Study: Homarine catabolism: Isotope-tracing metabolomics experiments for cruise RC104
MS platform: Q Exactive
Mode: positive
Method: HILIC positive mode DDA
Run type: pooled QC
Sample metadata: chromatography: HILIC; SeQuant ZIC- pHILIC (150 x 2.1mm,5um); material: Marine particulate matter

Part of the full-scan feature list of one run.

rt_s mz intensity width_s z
1263 375.116 8.3e3 45 -
1264 177.054 1.9e4 218 -
1264 260.997 1.1e4 39 -
1264 123.015 1.1e4 85 -
1264 109.076 9.5e3 53 -
1264 663.861 8.6e3 14 -
1266 438.997 1.1e4 7 -
1266 304.936 9.9e3 44 -
1266 436.342 9.4e3 21 -
1266 99.971 8.6e3 36 -
1266 195.088 8.5e3 22 -
1266 60.064 8.0e3 14 -
1267 253.965 4.1e4 463 -
1267 143.154 9.6e3 36 -
1267 88.089 9.2e3 24 -
1267 354.977 8.0e3 7 -
1269 81.521 1.2e4 57 -
1269 558.917 9.6e3 68 -
1269 331.010 7.9e3 79 -
1270 103.087 2.4e4 7 -
1270 319.115 1.1e4 28 -
1270 125.047 1.0e4 52 -
1273 498.914 1.0e4 85 -
1273 241.010 1.0e4 74 -
1273 101.108 1.0e4 21 -
1273 199.169 9.1e3 14 -
1273 242.995 8.9e3 19 -
1273 394.006 8.1e3 16 -
1274 221.023 4.1e4 328 -
1274 309.954 1.0e4 18 -
1274 324.216 9.3e3 58 -
1274 184.037 8.5e3 27 -
1276 89.079 1.5e4 166 -
1276 543.941 8.3e3 34 -
1276 470.938 8.0e3 47 -
1277 544.937 8.2e3 31 -
1278 165.064 3.9e4 13 -
1278 434.929 8.7e3 68 -
1280 283.954 8.7e3 53 -
1281 415.981 9.4e3 346 -
1281 315.003 8.9e3 13 -
1281 118.123 7.9e3 61 -
1283 183.034 1.3e4 48 -
1284 116.126 2.9e4 525 -
1284 67.042 2.6e4 754 -
1284 245.020 1.5e4 73 -
1284 158.154 9.5e3 56 -
1286 213.281 8.3e3 49 -
1287 223.096 1.7e4 106 -
1287 156.077 1.1e4 37 -
1287 73.040 9.9e3 113 -
1288 145.108 1.4e4 70 -
1288 358.201 8.8e3 20 -
1288 280.999 8.8e3 13 -
1291 172.116 7.8e3 13 -
1292 319.114 1.1e4 43 -
1292 74.531 8.0e3 8 -
1294 115.557 1.2e4 44 -
1294 140.017 1.0e4 233 -
1294 88.089 9.2e3 42 -
1295 105.074 1.0e4 18 -
1295 115.060 9.9e3 13 -
1295 525.892 8.9e3 18 -
1295 344.955 8.2e3 41 -
1297 156.982 2.1e4 24 -
1297 122.970 8.8e3 60 -
1297 311.955 8.5e3 23 -
1298 274.998 1.1e4 155 -
1298 244.934 1.0e4 96 -
1300 73.532 4.0e4 27 -
1300 132.102 1.1e4 50 -
1300 295.978 8.5e3 48 -
1300 110.060 7.9e3 25 -
1301 289.000 1.2e4 16 -
1303 243.016 8.2e3 49 -
1304 137.056 1.1e4 20 -
1304 179.054 8.7e3 74 -
1305 439.994 1.2e4 47 -
1305 83.039 1.0e4 60 -
1305 99.092 8.1e3 14 -
1305 290.268 7.9e3 13 -
1305 234.185 7.8e3 10 -
1307 197.017 1.0e4 71 -
1307 315.998 1.0e4 25 -
1307 309.953 8.8e3 31 -
1308 73.532 3.1e4 28 -
1308 418.951 1.1e4 258 -
1308 256.263 9.5e3 25 -
1308 286.985 8.4e3 16 -
1308 394.006 8.4e3 23 -
1308 178.082 8.2e3 46 -
1309 156.983 2.6e4 31 -
1309 180.997 9.3e3 149 -
1309 178.122 8.5e3 36 -
1309 289.984 8.1e3 49 -
1311 186.944 1.5e4 61 -
1311 109.076 8.7e3 38 -
1312 144.031 1.1e4 19 -
1314 198.962 8.3e3 18 -
1314 100.051 8.1e3 70 -
1315 100.040 1.0e4 35 -
1316 165.064 4.0e4 31 -
1316 142.123 8.1e3 17 -
1316 257.962 8.1e3 12 -
1319 123.065 9.5e3 70 -
1322 198.009 2.8e4 25 -
1322 142.048 1.7e4 35 -
1322 163.075 1.0e4 17 -
1323 84.058 1.4e4 44 -
1325 165.064 3.9e4 17 -
1325 647.883 9.9e3 39 -
1325 648.884 8.1e3 17 -
1327 101.035 1.4e4 43 -
1327 178.963 8.1e3 18 -
1329 142.048 1.8e4 10 -
1329 112.051 9.0e3 22 -
1330 523.895 1.6e4 49 -
1330 181.994 1.0e4 61 -
1330 123.055 9.1e3 120 -
1330 102.066 8.7e3 14 -
1332 192.954 9.0e3 25 -
1332 642.887 8.3e3 41 -
1333 88.089 9.9e3 32 -
1334 166.073 8.9e3 35 -
1336 439.994 1.2e4 12 -
1336 232.114 9.2e3 26 -
1336 195.088 8.6e3 42 -
1336 125.047 8.5e3 14 -
1337 165.064 3.8e4 10 -
1337 73.078 1.0e4 36 -
1339 308.990 1.0e4 98 -
1339 158.154 9.9e3 40 -
1340 525.893 9.5e3 22 -
1341 142.123 8.1e3 24 -
1341 354.977 7.9e3 47 -
1343 301.952 1.0e4 153 -
1343 649.881 8.2e3 15 -
1343 172.116 7.9e3 38 -
1344 123.015 9.3e3 44 -
1344 150.027 8.4e3 28 -
1345 241.010 9.8e3 6 -
1345 663.860 8.6e3 18 -
1345 223.050 8.3e3 43 -
1347 242.995 9.2e3 40 -
1350 128.953 1.4e4 214 -
1350 74.531 1.0e4 34 -
1350 151.131 8.7e3 17 -
1350 122.970 7.8e3 11 -
1351 127.087 1.5e4 331 -
1352 315.998 7.9e3 11 -
1354 198.009 2.9e4 32 -
1354 269.974 1.1e4 28 -
1354 128.107 9.8e3 14 -
1354 142.996 8.2e3 29 -
1355 261.946 1.1e4 186 -
1355 283.954 9.1e3 21 -
1355 112.088 8.1e3 11 -
1355 237.954 8.0e3 21 -
1356 115.059 1.1e4 18 -
1356 178.082 1.0e4 40 -
1356 100.051 8.4e3 21 -
1356 434.929 8.3e3 10 -
1356 112.051 8.1e3 21 -
1358 179.054 9.1e3 49 -
1358 268.977 8.8e3 113 -
1359 123.055 8.4e3 18 -
1359 109.076 8.4e3 40 -
1361 280.999 9.1e3 20 -
1362 84.012 6.2e4 28 -
1362 165.064 4.4e4 21 -
1362 142.048 1.9e4 22 -
1362 132.102 8.9e3 43 -
1365 115.557 1.5e4 15 -
1365 525.893 1.1e4 59 -
1365 143.154 1.0e4 75 -
1366 123.394 1.4e4 27 -
1366 122.688 1.3e4 24 -
1366 213.281 8.4e3 22 -
1368 273.126 2.2e4 54 -
1368 102.067 8.3e3 15 -
1369 201.030 2.5e4 65 -
1369 304.937 1.2e4 90 -
1369 274.998 1.0e4 56 -
1369 91.055 9.6e3 10 -
1371 543.941 1.2e4 45 -
1371 175.981 1.0e4 24 -
1371 244.023 9.5e3 18 -
1372 145.019 1.3e4 58 -
1372 257.986 1.1e4 45 -
1372 215.145 9.8e3 21 -
1373 165.064 4.3e4 10 -
1373 117.102 1.3e4 44 -
1373 95.019 1.0e4 68 -
1373 160.003 9.7e3 18 -
1373 196.975 8.9e3 39 -
1373 165.030 8.5e3 8 -
1375 329.964 1.5e4 49 -
1375 263.960 8.8e3 18 -
1375 202.997 8.2e3 14 -
1375 315.003 7.9e3 61 -
1376 415.981 1.1e4 64 -
1376 195.088 1.1e4 12 -
1376 244.934 1.1e4 24 -
1376 199.169 1.1e4 95 -
1378 156.982 3.4e4 33 -
1378 259.020 1.7e4 55 -
1378 115.095 1.3e4 16 -
1378 125.047 1.2e4 38 -
1378 238.035 1.1e4 20 -
1378 226.053 8.8e3 15 -
1379 159.030 2.9e4 40 -
1379 102.013 2.2e4 65 -
1379 123.394 1.7e4 26 -
1379 106.038 1.2e4 36 -
1379 100.040 1.1e4 50 -
1379 198.001 1.1e4 187 -
1379 648.884 1.1e4 32 -
1379 183.081 9.5e3 17 -
1380 184.032 1.3e4 46 -
1380 104.049 1.0e4 10 -
1380 88.089 9.7e3 60 -
1382 141.014 2.0e4 57 -
1382 142.003 1.7e4 31 -
1382 647.883 1.3e4 53 -
1382 105.044 1.2e4 11 -
1382 89.060 1.2e4 142 -
1382 233.121 1.0e4 38 -
1382 257.962 9.9e3 15 -
1383 203.993 4.3e4 63 -
1383 279.001 1.4e4 46 -
1383 319.114 1.3e4 21 -
1383 524.896 1.2e4 35 -
1383 197.972 1.1e4 54 -
1383 123.016 1.1e4 17 -
1383 253.952 1.0e4 22 -
1383 241.022 8.7e3 12 -
1384 142.048 2.4e4 59 -
1384 115.059 1.3e4 39 -
1384 117.066 1.1e4 153 -
1384 330.975 1.1e4 17 -
1384 178.023 1.1e4 14 -
1384 95.086 8.8e3 22 -
1384 152.036 8.7e3 39 -
1386 165.064 5.0e4 6 -
1386 200.042 4.9e4 59 -
1386 178.014 1.6e4 40 -
1386 201.001 1.4e4 43 -
1386 439.994 1.2e4 33 -
1386 143.154 1.1e4 44 -
1386 137.050 1.1e4 24 -
1386 359.138 1.0e4 22 -
1386 254.999 1.0e4 28 -
1386 141.006 1.0e4 33 -
1386 519.888 1.0e4 40 -
1386 132.102 9.4e3 32 -
1386 182.028 8.5e3 7 -
1386 163.524 7.7e3 33 -
1387 501.913 3.1e4 32 -
1387 663.861 1.2e4 43 -
1387 123.066 1.2e4 53 -
1387 315.004 1.2e4 40 -
1387 312.016 1.0e4 46 -
1387 512.894 9.9e3 63 -
1387 186.054 8.9e3 11 -
1387 117.102 8.8e3 14 -
1387 137.056 8.8e3 54 -
1389 114.955 2.7e4 51 -
1389 397.970 2.3e4 35 -
1389 145.934 1.7e4 80 -
1389 168.050 1.4e4 42 -
1389 89.071 1.2e4 68 -
1389 123.065 1.2e4 59 -
1389 167.061 1.2e4 107 -
1389 177.026 1.2e4 29 -
1389 331.961 9.0e3 9 -
1389 308.957 8.5e3 15 -
1390 227.018 4.7e4 64 -
1390 226.021 3.8e4 65 -
1390 190.956 3.5e4 53 -
1390 144.052 2.6e4 64 -
1390 412.947 2.1e4 59 -
1390 352.980 2.0e4 89 -
1390 75.094 1.5e4 40 -
1390 123.015 1.5e4 59 -
1390 498.914 1.3e4 21 -
1390 498.950 1.3e4 42 -
1390 117.139 1.2e4 53 -
1390 60.064 1.2e4 42 -
1390 150.976 8.1e3 38 -
1391 240.022 5.9e4 115 -
1391 414.980 2.5e4 141 -
1391 142.002 2.4e4 29 -
1391 301.952 1.4e4 40 -
1391 354.977 1.2e4 29 -
1391 105.044 1.2e4 18 -
1391 283.953 9.1e3 14 -
1391 214.032 7.8e3 13 -
1393 240.998 5.4e4 68 -
1393 171.959 4.3e4 68 -
1393 224.036 3.3e4 42 -
1393 496.917 2.6e4 84 -
1393 236.074 2.4e4 60 -
1393 167.043 2.0e4 36 -
1393 502.914 1.7e4 15 -
1393 503.911 1.5e4 45 -
1393 416.977 1.5e4 47 -
1393 558.917 1.4e4 31 -
1393 191.957 1.2e4 36 -
1393 649.881 1.2e4 33 -
1393 495.882 1.2e4 11 -
1393 353.981 1.1e4 22 -
1393 470.938 1.0e4 26 -
1393 101.035 9.1e3 34 -
1393 208.967 8.4e3 11 -
1394 241.019 7.1e4 433 -
1394 173.992 6.8e4 54 -
1394 396.970 4.4e4 78 -
1394 198.009 4.3e4 63 -
1394 222.057 2.2e4 44 -
1394 104.049 2.0e4 11 -
1394 161.050 1.9e4 90 -
1394 241.010 1.6e4 19 -
1394 97.040 1.3e4 85 -
1394 175.990 1.1e4 57 -
1394 260.997 1.1e4 22 -
1394 219.971 1.1e4 39 -
1394 179.054 9.4e3 7 -
1394 116.989 8.2e3 5 -
1396 201.039 6.4e4 33 -
1396 247.983 5.5e4 71 -
1396 328.977 5.0e4 100 -
1396 159.061 3.4e4 29 -
1396 165.051 2.1e4 32 -
1396 398.967 1.8e4 85 -
1396 180.073 1.5e4 44 -
1396 183.033 1.3e4 64 -
1396 156.990 1.3e4 61 -
1396 223.050 1.1e4 15 -
1397 151.035 5.3e4 63 -
1397 104.908 2.4e4 71 -
1397 289.984 2.0e4 34 -
1397 392.287 1.1e4 79 -
1397 253.952 1.1e4 7 -
1397 100.051 8.6e3 19 -
1398 98.995 4.4e4 60 -
1398 182.034 3.1e4 64 -
1398 145.028 3.0e4 41 -
1398 271.008 2.7e4 45 -
1398 542.940 1.7e4 24 -
1398 185.026 1.5e4 54 -
1398 331.010 1.4e4 42 -
1398 127.017 1.4e4 18 -
1398 206.934 1.4e4 45 -
1398 229.950 1.3e4 25 -
1398 188.923 9.0e3 46 -
1398 223.096 8.2e3 15 -
1400 284.988 5.2e4 75 -
1400 156.983 3.9e4 17 -
1400 242.019 1.5e4 60 -
1400 201.020 1.3e4 44 -
1400 309.953 9.1e3 60 -
1400 518.892 8.7e3 26 -
1400 174.124 8.1e3 8 -
1401 73.532 4.7e4 68 -
1401 239.985 3.8e4 444 -
1401 289.000 2.2e4 49 -
1401 216.005 2.1e4 36 -
1401 122.688 1.9e4 43 -
1401 243.016 1.5e4 8 -
1401 319.115 1.3e4 25 -
1401 308.990 1.2e4 43 -
1401 174.993 1.1e4 32 -
1401 263.960 9.3e3 14 -
1402 184.057 5.5e4 73 1
1402 157.979 4.4e4 53 -
1402 176.025 3.7e4 46 -
1402 345.941 1.9e4 38 -
1402 286.985 1.5e4 49 -
1402 257.962 1.3e4 13 -
1402 175.053 1.0e4 17 -
1402 218.003 7.9e3 31 -
1404 140.067 3.7e4 54 -
1404 143.055 3.3e4 107 -
1404 83.018 1.7e4 49 -
1404 126.035 1.4e4 47 -
1404 234.115 1.1e4 45 -
1405 73.532 4.9e4 14 -
1405 160.012 4.8e4 43 -
1405 165.064 4.4e4 22 -
1405 119.036 4.2e4 50 -
1405 83.038 4.2e4 21 -
1405 96.024 9.9e3 50 -
1407 130.933 3.5e4 56 -
1407 123.394 1.8e4 37 -
1407 101.035 1.5e4 7 -
1407 183.081 1.3e4 21 -
1407 126.020 1.2e4 57 -
1407 240.985 1.2e4 49 -
1407 245.010 1.1e4 8 -
1408 159.008 4.1e4 41 -
